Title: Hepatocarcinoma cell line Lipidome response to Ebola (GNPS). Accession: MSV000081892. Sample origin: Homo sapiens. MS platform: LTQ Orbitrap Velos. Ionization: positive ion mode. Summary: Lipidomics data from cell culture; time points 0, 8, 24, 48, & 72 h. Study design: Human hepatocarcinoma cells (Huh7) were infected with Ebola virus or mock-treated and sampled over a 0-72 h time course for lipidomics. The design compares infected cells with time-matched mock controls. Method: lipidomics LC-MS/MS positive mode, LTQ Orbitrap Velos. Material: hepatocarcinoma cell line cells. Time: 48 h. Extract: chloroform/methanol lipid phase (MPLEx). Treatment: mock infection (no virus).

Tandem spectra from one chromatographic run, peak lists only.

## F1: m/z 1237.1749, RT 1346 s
ProductMz,intensity
1189.2468,100
1115.1313,68
1101.1079,64
1131.1570,56
1203.2788,53
1221.0850,34
1188.5996,22
1205.0314,21
1130.5330,18
1202.5688,17
1027.1090,16
1114.3129,11
1100.1642,11
1013.1603,7
1026.2504,5
832.9922,4
1129.2430,4
879.1104,4
967.0129,3
832.1368,3
953.1913,3
1041.1201,2
1099.1167,2
1222.1116,2
1219.7870,2

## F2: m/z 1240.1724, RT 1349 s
ProductMz,intensity
1191.1910,100
1103.1891,44
1117.1993,43
1133.2926,39
1205.3536,37
1223.3284,21
1132.4036,17
1207.3315,16
1204.5023,15
1115.9641,14
1029.3153,9
1222.4473,8
1191.9395,8
1102.2577,7
1028.3574,6
1015.0360,5
1101.2239,4
881.1929,3
1131.2672,3
1206.5365,3
969.3660,3
1189.3735,3
833.4371,3
1027.3013,2
941.3765,2
895.1367,2

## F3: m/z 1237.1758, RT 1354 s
ProductMz,intensity
1189.3741,100
1101.2886,67
1203.2404,49
1115.3009,44
1221.4681,43
1188.6689,30
1220.7247,27
1027.2777,24
1100.3690,19
1131.3394,18
1205.3572,17
1013.2089,16
1114.2675,12
1202.4928,11
1099.2629,8
939.0800,6
1117.1429,5
1026.3361,5
1204.4485,4
1130.3458,4
1129.6351,4
1025.4587,4
759.2770,3
818.5383,3
1190.4047,3
1106.2120,2
915.8250,2
1186.9619,2

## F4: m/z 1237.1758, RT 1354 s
ProductMz,intensity
1188.1843,100
1100.1566,76
1114.1278,61
1220.3417,46
1202.3275,43
1130.0845,29
1204.3225,22
1219.4945,19
1026.2089,18
1201.6378,16
1099.3622,16
1012.1381,14
1203.5314,7
966.3298,6
878.2249,5
1112.9479,4
684.3452,4
1221.1360,4
892.1899,3
1025.2561,3
1186.8203,3
1177.0469,3
938.2236,3
1207.4226,3
758.2278,2

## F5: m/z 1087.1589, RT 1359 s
ProductMz,intensity
1055.0807,100
1071.1279,62
967.1136,19
1070.0685,6
966.4478,4

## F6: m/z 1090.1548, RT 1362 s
ProductMz,intensity
1057.0895,100
1073.1273,57
969.1223,20
1072.1847,8
895.1003,4
968.2872,4
967.1829,2

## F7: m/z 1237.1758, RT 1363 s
ProductMz,intensity
1189.0918,100
1205.3406,82
1101.2131,52
832.2687,41
1221.2858,38
1027.2577,36
1203.4351,33
1115.4117,25
1100.3341,18
911.0686,17
1220.5383,17
1013.2003,16
817.5428,14
1114.8041,12
1204.4595,12
818.6135,12
869.8829,10
1149.8105,8
1202.7506,7
476.5438,6
914.0198,6
977.7612,6
742.5031,6
923.9858,5
901.9153,5
938.1945,5
819.7407,5
967.1395,5

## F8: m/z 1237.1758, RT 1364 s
ProductMz,intensity
1188.3225,100
1220.1205,54
1100.1973,51
1204.1929,46
1114.2350,34
1202.2582,30
1026.0150,17
832.1604,11
1099.0468,11
1218.8290,9
1130.5657,9
1116.0585,8
1012.0964,8
938.1765,7
1205.3236,6
830.9246,6
668.9483,5
843.8788,5
810.8889,5
1152.7716,5
1176.2208,5
871.0856,4
838.0029,4
1179.4528,4
845.4182,4
386.1200,4
1138.7538,4
1129.3850,4

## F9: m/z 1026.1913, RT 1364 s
ProductMz,intensity
729.9233,100
149.0450,89
221.0844,49
728.9234,47
595.9386,38
594.9375,33
655.9046,28
535.9717,28
460.9518,27
534.9702,25
400.9851,24
743.9768,23
225.0431,23
461.9523,20
281.0512,17
239.0950,17
669.9523,16
401.9847,16
299.0626,15
654.9047,15
167.0556,14
341.0175,13
147.0659,12
609.9896,12
222.0852,11
668.9573,11
344.9759,11
608.9889,10

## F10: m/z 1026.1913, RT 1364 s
ProductMz,intensity
994.1467,100
906.1472,26
1010.3035,11
905.1683,5
832.1562,3
994.9111,3
1009.6105,2
818.1351,2

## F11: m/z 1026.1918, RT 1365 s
ProductMz,intensity
728.9225,100
149.0448,72
594.9362,41
221.0845,37
534.9689,35
460.9523,32
654.9053,28
400.9847,23
742.9783,23
239.0948,19
281.0518,18
668.9584,17
225.0431,17
299.0618,14
608.9913,13
167.0556,13
147.0648,11
475.0049,9
418.9918,9
359.0302,8
341.0195,7
344.9798,6
816.9917,6
326.9688,5
267.0008,5
415.0387,4
285.0089,4
559.2669,4

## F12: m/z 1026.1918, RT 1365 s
ProductMz,intensity
993.1524,100
905.0952,34
1009.1932,14
831.0838,4
991.9574,4
817.1069,3
919.1250,2
1008.3312,2
993.8418,2

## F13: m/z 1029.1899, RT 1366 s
ProductMz,intensity
996.2554,100
908.2006,30
1012.2681,14
995.4376,14
907.3120,6
1011.5916,3
906.3139,3
834.2286,3
820.2000,3

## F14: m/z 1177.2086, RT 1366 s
ProductMz,intensity
1143.1791,100
1129.1301,49
1041.1541,31
1161.3734,25
1055.0155,20
967.0980,13
1160.6831,13
953.1733,10
1145.2947,10
1040.3291,7
1141.6541,4
1144.1099,3
879.0964,3
1129.7546,2

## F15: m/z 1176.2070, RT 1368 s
ProductMz,intensity
1141.2083,100
1127.2389,45
1039.2026,35
1159.2866,31
965.2422,19
1053.1638,18
1143.2191,12
951.0895,12
1140.0088,7
1126.5348,6
743.0801,4
1158.0830,4
1142.0660,4
877.1517,3
817.1514,3
831.1686,2

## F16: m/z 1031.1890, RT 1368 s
ProductMz,intensity
149.0448,100
733.9209,91
732.9185,83
731.9210,63
221.0845,53
598.9319,47
597.9323,39
151.0417,34
730.9206,34
596.9350,32
537.9682,27
150.0439,26
657.9057,26
658.9033,24
167.0552,24
746.9698,24
222.0858,23
223.0799,22
747.9687,20
536.9720,20
599.9302,18
402.9832,17
239.0945,17
656.8937,16
535.9689,15
659.8996,15
225.0448,14
671.9420,14

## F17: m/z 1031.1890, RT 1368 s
ProductMz,intensity
998.1912,100
910.2385,22
1014.2039,17
909.4273,8
908.3339,4
998.9420,2

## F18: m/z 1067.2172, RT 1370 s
ProductMz,intensity
1012.7325,100
1010.9927,93
771.7126,82
1049.8716,75
1008.8955,57
983.7723,56
1050.9331,46
1011.8301,42
844.6202,42
979.6166,40
956.7776,37
1009.8989,37
793.7838,36
1007.8710,35
955.5413,30
982.3917,26
854.7781,23
321.3243,23
937.7474,22
1024.0354,21
822.6506,21
823.6443,20
785.5281,19
755.6711,19
995.2096,19
931.7116,18
864.7434,17
766.9347,17

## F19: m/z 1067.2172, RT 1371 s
ProductMz,intensity
1048.8978,100
1008.8358,71
1007.7868,59
1011.7214,54
1049.9257,42
1006.8284,34
982.8741,33
785.5923,33
835.7682,32
1017.8736,30
981.7428,30
1022.8128,29
1009.4706,29
1031.2904,29
793.9029,28
724.5920,27
897.6169,25
784.7067,25
955.8769,25
837.8349,24
283.3556,24
979.5974,22
851.8298,22
879.0723,21
1023.8229,20
821.7960,20
795.7520,20
825.8456,18

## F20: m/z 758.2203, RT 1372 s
ProductMz,intensity
281.0512,100
299.0619,89
149.0449,72
341.0178,72
359.0286,68
415.0368,64
221.0844,53
355.0702,51
225.0431,35
239.0950,20
344.9767,20
429.0885,19
285.0098,16
147.0657,12
167.0555,12
326.9660,11
475.0023,7
207.0323,7
266.9992,6
400.9849,5
503.1061,5
223.0640,4
209.0111,3
295.1028,3
460.9515,3
324.9853,2

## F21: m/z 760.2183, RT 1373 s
ProductMz,intensity
149.0448,100
281.0512,94
299.0618,83
221.0843,60
341.0175,54
359.0285,49
417.0352,48
225.0431,45
283.0484,41
355.0701,39
361.0258,38
343.0159,38
415.0367,38
301.0592,37
282.0514,37
300.0621,35
357.0677,29
342.0179,28
360.0289,28
416.0373,28
239.0949,25
356.0705,24
344.9756,17
431.0860,16
167.0554,16
147.0656,16
285.0095,15
223.0798,14

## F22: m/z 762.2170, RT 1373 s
ProductMz,intensity
505.1735,100
283.0740,92
506.1571,84
507.1328,84
281.1005,70
431.1349,60
282.0938,56
504.2053,41
432.1612,41
284.0869,31
433.1467,29
430.1617,27
301.0598,23
299.0415,23
343.0405,20
503.1770,17
429.1675,15
357.1026,15
300.0916,14
285.0808,14
638.7020,11
417.1199,11
356.1525,9
341.0567,9
342.0409,8
358.1183,8
302.0585,8
355.1198,8

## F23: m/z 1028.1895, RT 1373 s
ProductMz,intensity
995.2735,100
907.2138,30
1011.2440,15
994.4216,13
906.3442,5
819.2024,3
833.2668,3
921.2087,3
905.3497,3
1010.0720,2

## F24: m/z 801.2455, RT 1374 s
ProductMz,intensity
184.1140,100
782.8580,20
185.0690,16
783.8115,7
677.7462,4
676.8232,3

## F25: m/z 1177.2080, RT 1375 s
ProductMz,intensity
1143.1017,100
1041.1115,55
1129.0759,45
1055.2277,25
967.0409,18
1071.2336,13
1040.2155,13
953.1569,10
952.1359,8
1161.0352,7
1145.3835,7
1144.5565,7
879.0536,6
966.1204,6
1143.8175,4
1057.0914,3
610.0967,3
1039.2100,2
1042.0774,2
819.0527,2
281.0199,2
983.1995,2

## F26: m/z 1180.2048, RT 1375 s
ProductMz,intensity
1145.3499,100
1043.1885,51
1131.2173,50
1163.2390,18
969.1914,16
955.1319,14
1144.6198,14
1042.0648,10
1057.1624,8
1073.2581,7
1041.1945,7
1072.2788,6
1147.4362,6
1146.7638,4
1162.2086,4
953.1576,3
967.2131,3
1129.9139,3
821.0919,3
1056.1102,3
880.1628,3
1094.8958,3
1164.6792,3
865.0842,3
802.9015,3
881.0577,3
1143.0261,2
1055.1788,2

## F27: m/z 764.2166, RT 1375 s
ProductMz,intensity
149.0449,100
301.0590,86
283.0485,75
151.0417,56
361.0265,55
343.0160,52
284.0491,51
345.0144,44
419.0321,43
363.0239,43
302.0599,40
285.0459,39
362.0266,39
303.0559,38
282.0512,36
221.0838,35
357.0676,34
344.0162,34
223.0805,34
300.0616,33
281.0514,33
227.0399,33
417.0327,31
299.0613,29
359.0634,28
418.0326,28
639.5873,27
150.0440,24

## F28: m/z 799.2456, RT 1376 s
ProductMz,intensity
184.0849,100
657.7612,25
781.8238,14
658.7405,13
739.6663,4

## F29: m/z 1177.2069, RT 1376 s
ProductMz,intensity
1142.3546,100
1141.7289,47
1040.1495,44
1128.2522,44
1039.4663,26
966.1052,25
1070.1799,21
1054.1379,21
952.1251,18
1160.0979,16
1053.2432,11
1144.0148,10
965.0647,8
878.0817,8
1127.4360,7
1116.5010,5
980.1254,5
818.0621,2
892.2073,2
863.8164,2

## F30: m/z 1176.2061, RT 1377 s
ProductMz,intensity
1141.2412,100
1039.1736,74
1127.1914,70
1053.1774,28
965.1123,25
951.0483,19
1143.3799,14
1140.1528,13
1159.4707,12
1069.3201,9
1158.7994,9
877.1757,4
863.1589,4
1142.3778,4
891.2767,3
877.9862,3
817.1517,3
549.0579,3
743.0623,3
1100.7249,3
729.0706,2
979.3268,2
325.2958,2
789.0323,2

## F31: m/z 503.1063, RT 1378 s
ProductMz,intensity
149.0449,100
281.0512,80
299.0619,69
344.9765,39
415.0366,33
326.9658,23
221.0846,21
147.0656,19
341.0174,17
359.0283,16
167.0556,16
239.0955,7
399.0080,3
264.2705,2

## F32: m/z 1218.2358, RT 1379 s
ProductMz,intensity
1202.1083,100
948.6090,50
1159.6823,48
837.1958,45
812.8903,38
835.9558,36
1175.2292,27
1056.9303,24
889.7473,23
1160.8215,23
843.8295,22
1131.0320,21
532.7851,21
821.6148,21
1159.0492,20
919.6432,20
1124.1312,19
1156.9547,18
745.0338,17
1055.0752,16
1203.2651,16
964.9632,15
1039.7316,15
627.5391,14
969.1276,13
827.1949,13
445.3716,13
1016.7509,12

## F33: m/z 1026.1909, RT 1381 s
ProductMz,intensity
993.2092,100
1009.2177,62
905.0806,50
1008.5812,20
992.5530,14
831.1565,11
817.0416,6

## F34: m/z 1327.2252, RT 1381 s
ProductMz,intensity
1276.3723,100
1188.2311,85
1114.0804,56
1100.0736,55
1292.3197,49
1220.1871,47
1202.2418,35
1026.0073,28
1204.2415,19
1012.1164,15
1187.4333,14
1283.0878,13
1130.2836,13
1275.0419,12
1275.7566,11
1218.9266,10
835.8812,10
1264.9340,9
436.2116,9
1221.5183,8
1242.0261,8
1308.8038,8
1043.5356,7
1309.8057,7
1203.5674,6
939.8555,6
1270.2299,6
877.2059,6

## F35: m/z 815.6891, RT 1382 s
ProductMz,intensity
184.0733,100
185.0769,21
186.0775,7
124.9996,5

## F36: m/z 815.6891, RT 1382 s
ProductMz,intensity
184.1022,100
185.0688,23
797.8274,18
186.0623,8
796.7587,6

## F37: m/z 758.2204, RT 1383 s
ProductMz,intensity
281.0511,100
299.0617,88
149.0448,72
341.0175,68
359.0285,63
415.0367,60
221.0843,53
355.0699,51
225.0430,36
344.9767,22
239.0950,18
429.0882,18
285.0097,15
147.0657,12
167.0553,11
326.9657,10
475.0033,8
207.0324,6
400.9835,6
266.9993,5
503.1059,4
223.0638,4
295.1024,3
324.9869,2
209.0105,2
460.9520,2

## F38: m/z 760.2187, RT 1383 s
ProductMz,intensity
149.0448,100
299.0621,82
281.0510,82
221.0843,57
417.0351,52
359.0283,47
341.0169,46
283.0483,45
361.0265,42
225.0429,42
301.0589,42
343.0162,42
355.0696,37
300.0626,33
184.0734,32
415.0381,31
282.0515,31
342.0180,28
360.0294,27
357.0674,26
416.0382,25
239.0949,23
356.0691,21
147.0657,20
223.0799,18
167.0552,18
285.0095,14
431.0871,14

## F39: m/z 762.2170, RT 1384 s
ProductMz,intensity
184.0734,100
149.0449,54
283.0484,46
301.0583,41
343.0149,39
361.0265,38
281.0514,36
282.0517,32
638.5829,30
221.0842,29
417.0336,27
299.0609,25
357.0674,25
300.0619,23
151.0417,22
223.0807,21
419.0327,21
418.0352,16
341.0154,16
225.0436,15
360.0295,15
227.0394,15
302.0602,14
359.0332,14
345.0103,13
344.0121,13
342.0186,13
284.0471,12

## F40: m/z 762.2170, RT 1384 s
ProductMz,intensity
283.0706,100
505.2361,92
507.1335,86
506.1427,59
431.1263,58
638.7288,57
281.0843,50
282.1165,39
433.1315,35
504.2061,31
184.0779,28
432.2025,26
284.1271,21
343.0636,21
299.1421,21
301.0945,16
620.7445,15
417.2628,15
357.1961,15
285.1309,15
430.1651,15
744.5858,14
503.2137,11
300.1401,10
429.2894,10
345.1511,10
302.2150,10
355.1250,9

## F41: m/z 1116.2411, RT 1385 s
ProductMz,intensity
994.2651,100
1010.1891,62
1068.1792,37
993.4492,35
1100.2769,27
1082.2092,25
980.2404,22
906.1489,22
1009.3676,14
892.1572,9
979.4019,7
905.3370,6
1084.2781,6
1099.4756,6
1067.4983,5
1029.0865,5
818.1428,4
1059.0646,3
831.2732,3
832.2385,3
684.0523,3
806.4868,3
891.2885,3
987.9360,3
1057.1077,3
1083.6021,2
956.1188,2
948.3324,2

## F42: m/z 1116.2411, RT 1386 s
ProductMz,intensity
993.1802,100
1009.2348,60
1067.2463,33
1099.2126,28
905.1746,26
1081.2146,18
979.3799,17
1083.2458,8
817.0980,6
1098.0834,6
891.2374,5
1008.1245,3
991.7452,3
978.7429,2
771.2678,2
919.2200,2
1099.9888,2
743.1794,2
683.2000,2
993.8476,2

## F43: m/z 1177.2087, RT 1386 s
ProductMz,intensity
1161.2936,100
1143.2635,56
1129.4377,32
1041.1705,30
1055.2249,27
1071.4359,24
967.3028,17
1142.1179,15
1118.8778,13
1040.0720,13
1145.5356,12
991.2980,10
1128.2021,9
951.2296,9
818.4527,9
785.7888,8
1092.9583,8
1057.1084,8
953.2042,7
475.2612,6
675.8903,6
1044.2399,6
549.4100,5
878.2960,5
1058.7441,5
809.7959,5
471.3038,4
1162.6575,4

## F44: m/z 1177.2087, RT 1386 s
ProductMz,intensity
1160.1766,100
1128.2302,87
1142.0353,62
1040.1068,60
1054.0797,30
1127.5033,28
966.2250,26
1070.1586,25
1143.9619,19
1159.3225,19
1160.9298,9
1117.8257,9
965.2603,9
757.8886,6
844.6941,6
1078.1238,6
814.7673,5
946.5854,5
798.9266,5
951.4382,5
993.8755,5
1092.8287,5
952.0724,5
1142.9469,4
1058.7482,4
818.1583,4
574.2787,4
905.0789,4

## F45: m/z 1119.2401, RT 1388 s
ProductMz,intensity
996.1908,100
1012.2779,57
1102.3451,35
1070.1605,33
995.3567,30
1084.1738,26
1011.4946,25
908.0824,23
982.2313,20
1101.6733,13
894.1679,13
1086.0864,12
994.1567,9
820.1157,8
907.0705,6
1010.3791,6
833.2952,5
1075.7090,5
834.1932,5
1074.7660,5
981.3691,4
1058.9463,4
811.4007,4
918.8792,3
1030.5294,3
893.0702,3
862.5377,3
612.1582,3

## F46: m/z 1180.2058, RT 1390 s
ProductMz,intensity
1144.9583,100
1163.3633,65
1073.5018,63
1094.9642,58
1095.7507,54
789.8693,52
371.1193,42
1057.2435,41
1148.2354,39
1105.7903,37
809.3578,34
1002.7085,31
1147.2341,31
836.6879,29
548.9854,28
1007.8212,28
881.1818,27
571.6808,26
824.0722,26
1097.1040,22
1131.2535,22
1091.3257,19
863.5180,16
405.3459,15
1151.0092,14
618.8963,14
865.8491,13
1097.7754,13

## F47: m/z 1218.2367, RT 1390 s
ProductMz,intensity
1162.1333,100
1131.2224,77
606.5164,75
1134.7186,72
1181.4823,66
862.8032,61
1075.2968,50
1092.2299,47
653.8157,46
901.4718,43
846.7502,33
1143.8832,30
550.8022,30
1183.7168,29
1172.8864,29
1036.9567,28
1142.2925,28
1121.1346,26
948.8854,25
1203.1234,25
989.7353,25
961.9614,21
1159.3547,20
687.7721,19
829.0579,18
1161.0819,18
411.3683,17
870.7292,17

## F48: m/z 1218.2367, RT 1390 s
ProductMz,intensity
1130.5326,100
457.2720,82
1160.1919,56
1056.2054,55
1058.9211,51
1114.0531,50
1117.9353,45
1142.2426,41
975.7265,39
1135.1296,34
499.2726,33
796.5361,32
842.6678,31
1120.9656,30
351.1319,30
1056.9594,30
1174.7957,29
1128.9647,29
768.3117,28
527.3222,28
1200.1354,28
1158.0509,28
934.5568,28
850.6729,27
1139.0945,26
961.2979,26
898.1606,25
964.1249,22

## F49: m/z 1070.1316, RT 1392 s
ProductMz,intensity
1055.1707,100
967.1651,38
966.3718,14
1014.7392,6
1053.3678,6
965.1781,5
805.2150,5
983.0454,5
986.7919,4
1012.7805,3
745.5506,3
892.7175,3
969.7834,2
1010.7751,2
967.8495,2
879.1375,2
878.0055,2

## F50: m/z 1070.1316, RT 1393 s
ProductMz,intensity
1054.1257,100
966.1004,55
1013.6821,35
1052.7471,8
965.0488,7
1014.7582,7
957.6818,6
1009.8287,5
982.0051,5
985.6514,5
892.1210,4
1010.7794,4
1012.4136,4
878.1134,3
890.9734,3
983.0020,3
1051.7903,3
723.4081,2
832.1548,2
1025.8529,2
782.9749,2

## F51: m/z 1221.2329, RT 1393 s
ProductMz,intensity
812.8541,100
823.8488,80
1150.3735,79
1056.1647,76
1017.2952,75
1203.0536,74
541.4539,70
970.1176,70
1041.8151,68
523.3333,66
1033.7200,64
1124.8857,63
1064.7081,59
841.0167,57
885.5107,56
509.4951,55
1039.7618,54
481.4111,51
1162.0533,49
1135.8708,49
1033.0508,46
822.9995,46
940.8076,41
1127.1823,38
519.5452,37
1183.6467,36
851.7573,36
934.6822,35
